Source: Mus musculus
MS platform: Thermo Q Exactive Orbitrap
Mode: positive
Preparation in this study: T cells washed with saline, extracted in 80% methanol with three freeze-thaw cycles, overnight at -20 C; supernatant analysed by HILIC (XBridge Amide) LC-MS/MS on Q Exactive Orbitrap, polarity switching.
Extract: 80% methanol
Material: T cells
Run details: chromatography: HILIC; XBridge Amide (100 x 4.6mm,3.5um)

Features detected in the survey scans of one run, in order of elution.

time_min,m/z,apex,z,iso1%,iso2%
25.26,418.221,2.6e4,-,-,-
25.26,166.134,2.3e4,-,-,-
25.26,241.169,1.8e4,-,-,-
25.28,414.214,2.8e4,-,-,-
25.29,208.180,3.7e4,-,-,-
25.29,164.118,2.0e4,-,-,-
25.30,132.121,1.9e4,-,-,-
25.31,83.069,5.9e4,-,-,-
25.31,150.102,4.0e4,-,-,-
25.31,206.173,2.5e4,-,-,-
25.31,95.064,2.4e4,-,-,-
25.32,132.097,4.8e4,-,-,-
25.32,124.083,2.3e4,-,-,-
25.32,83.072,1.9e4,-,-,-
25.32,85.061,1.8e4,-,-,-
25.33,83.051,7.8e4,-,-,-
25.33,580.638,5.3e4,1,47,-
25.33,291.993,3.4e4,-,-,-
25.33,81.052,2.0e4,-,-,-
25.34,272.233,2.1e4,-,-,-
25.35,187.107,1.9e4,-,-,-
25.38,202.180,9.2e4,-,-,-
25.38,87.092,2.1e4,-,-,-
25.40,196.126,2.3e4,-,-,-
25.41,414.214,2.0e4,-,-,-
25.41,87.055,1.9e4,-,-,-
25.42,227.175,6.3e4,-,-,-
25.42,176.092,2.5e4,-,-,-
25.42,242.149,1.9e4,-,-,-
25.43,83.053,9.2e4,-,-,-
25.43,223.191,2.0e4,-,-,-
25.44,83.052,9.4e4,-,-,-
25.46,124.082,3.3e4,-,-,-
25.46,129.138,1.9e4,-,-,-
25.46,247.155,1.9e4,-,-,-
25.49,212.175,2.0e4,-,-,-
25.53,82.053,3.5e5,-,-,-
25.53,95.056,3.0e4,-,-,-
25.54,376.258,2.9e5,1,20,-
25.54,421.316,2.2e5,1,33,-
